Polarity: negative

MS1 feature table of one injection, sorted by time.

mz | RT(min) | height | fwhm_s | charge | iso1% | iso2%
218.878 | 10.61 | 8.0e0 | 7 | - | - | -
112.987 | 10.62 | 1.4e1 | 9 | - | - | -
128.936 | 10.63 | 6.1e0 | 6 | - | - | -
102.951 | 10.65 | 3.4e1 | 50 | - | - | -
172.867 | 10.65 | 1.3e1 | 6 | - | - | -
187.852 | 10.65 | 8.9e0 | 5 | - | - | -
562.317 | 10.65 | 8.1e0 | 8 | - | - | -
190.937 | 10.68 | 9.1e0 | 5 | - | - | -
200.859 | 10.68 | 9.1e0 | 5 | - | - | -
136.901 | 10.69 | 8.7e0 | 4 | - | - | -
146.941 | 10.70 | 2.3e1 | 11 | - | - | -
187.854 | 10.71 | 1.2e1 | 3 | - | - | -
168.993 | 10.71 | 5.7e0 | 5 | - | - | -
101.943 | 10.71 | 2.0e1 | 5 | - | - | -
206.981 | 10.72 | 2.8e1 | 3 | - | - | -
151.932 | 10.72 | 6.1e0 | 4 | - | - | -
206.977 | 10.73 | 3.4e1 | 14 | - | - | -
126.938 | 10.73 | 9.1e0 | 4 | - | - | -
103.923 | 10.76 | 2.5e1 | 8 | - | - | -
134.991 | 10.76 | 1.5e1 | 3 | - | - | -
143.991 | 10.76 | 7.1e0 | 6 | - | - | -
101.937 | 10.77 | 1.5e1 | 10 | - | - | -
162.987 | 10.77 | 2.1e1 | 19 | - | - | -
188.859 | 10.77 | 1.1e1 | 3 | - | - | -
125.875 | 10.77 | 8.1e0 | 7 | - | - | -
178.987 | 10.78 | 1.2e1 | 5 | - | - | -
418.977 | 10.79 | 3.2e1 | 27 | - | - | -
163.917 | 10.79 | 6.1e0 | 4 | - | - | -
272.797 | 10.80 | 2.2e1 | 5 | - | - | -
145.934 | 10.82 | 2.0e1 | 5 | - | - | -
134.899 | 10.82 | 1.5e1 | 12 | - | - | -
110.953 | 10.82 | 7.1e0 | 3 | - | - | -
172.867 | 10.83 | 1.8e1 | 3 | - | - | -
113.931 | 10.86 | 1.0e1 | 6 | - | - | -
485.283 | 10.86 | 9.1e0 | 6 | - | - | -
137.015 | 10.88 | 2.8e1 | 7 | - | - | -
114.937 | 10.88 | 1.7e1 | 5 | - | - | -
206.979 | 10.88 | 2.8e1 | 25 | - | - | -
127.934 | 10.88 | 9.1e0 | 6 | - | - | -
125.878 | 10.88 | 8.1e0 | 6 | - | - | -
136.898 | 10.89 | 7.7e0 | 11 | - | - | -
134.900 | 10.90 | 1.8e1 | 4 | - | - | -
172.875 | 10.91 | 1.0e1 | 6 | - | - | -
126.933 | 10.93 | 1.0e1 | 10 | - | - | -
218.880 | 10.94 | 1.0e1 | 6 | - | - | -
200.860 | 10.95 | 1.3e1 | 4 | - | - | -
190.929 | 10.96 | 9.1e0 | 2 | - | - | -
112.986 | 10.98 | 7.1e0 | 3 | - | - | -
144.925 | 10.98 | 3.7e1 | 10 | - | - | -
178.981 | 10.98 | 1.2e1 | 7 | - | - | -
187.978 | 10.98 | 9.1e0 | 5 | - | - | -
297.165 | 10.98 | 8.9e0 | 4 | - | - | -
485.293 | 11.01 | 1.3e1 | 5 | - | - | -
162.983 | 11.02 | 1.8e1 | 7 | - | - | -
200.864 | 11.03 | 1.5e1 | 5 | - | - | -
135.904 | 11.04 | 1.1e1 | 8 | - | - | -
378.775 | 11.04 | 7.1e0 | 4 | - | - | -
126.936 | 11.04 | 6.6e0 | 5 | - | - | -
137.013 | 11.06 | 2.9e1 | 13 | - | - | -
101.934 | 11.06 | 1.6e1 | 7 | - | - | -
145.933 | 11.07 | 2.7e1 | 7 | - | - | -
114.937 | 11.07 | 1.6e1 | 6 | - | - | -
297.163 | 11.07 | 1.2e1 | 3 | - | - | -
183.015 | 11.09 | 1.1e1 | 3 | - | - | -
136.896 | 11.09 | 7.1e0 | 7 | - | - | -
476.205 | 11.09 | 7.1e0 | 4 | - | - | -
144.924 | 11.10 | 3.5e1 | 5 | - | - | -
162.983 | 11.10 | 1.9e1 | 3 | - | - | -
171.872 | 11.10 | 5.8e0 | 5 | - | - | -
134.989 | 11.12 | 9.1e0 | 4 | - | - | -
113.928 | 11.14 | 9.1e0 | 5 | - | - | -
129.937 | 11.15 | 5.1e0 | 3 | - | - | -
100.936 | 11.15 | 6.3e1 | 107 | - | - | -
217.861 | 11.16 | 8.1e0 | 4 | - | - | -
199.859 | 11.17 | 2.0e1 | 10 | - | - | -
559.309 | 11.17 | 1.5e1 | 7 | - | - | -
134.899 | 11.17 | 1.4e1 | 13 | - | - | -
173.876 | 11.18 | 2.3e1 | 5 | - | - | -
112.990 | 11.19 | 1.2e1 | 7 | - | - | -
187.862 | 11.19 | 9.8e0 | 5 | - | - | -
262.867 | 11.20 | 1.0e1 | 4 | - | - | -
125.932 | 11.20 | 3.8e1 | 55 | - | - | -
141.927 | 11.20 | 5.1e0 | 5 | - | - | -
218.873 | 11.21 | 1.1e1 | 6 | - | - | -
143.989 | 11.22 | 6.1e0 | 6 | - | - | -
910.353 | 11.23 | 7.1e0 | 3 | - | - | -
114.944 | 11.24 | 1.6e1 | 4 | - | - | -
216.858 | 11.24 | 1.4e1 | 4 | - | - | -
118.997 | 11.24 | 1.0e1 | 2 | - | - | -
162.988 | 11.25 | 1.6e1 | 5 | - | - | -
154.942 | 11.26 | 1.1e1 | 2 | - | - | -
142.946 | 11.26 | 5.3e0 | 6 | - | - | -
117.931 | 11.26 | 3.4e1 | 41 | - | - | -
485.289 | 11.26 | 1.1e1 | 7 | - | - | -
161.908 | 11.27 | 6.1e0 | 3 | - | - | -
126.930 | 11.27 | 6.1e0 | 6 | - | - | -
183.014 | 11.28 | 1.0e1 | 4 | - | - | -
187.983 | 11.28 | 8.1e0 | 3 | - | - | -
143.993 | 11.29 | 9.1e0 | 4 | - | - | -
113.929 | 11.29 | 7.6e0 | 3 | - | - | -
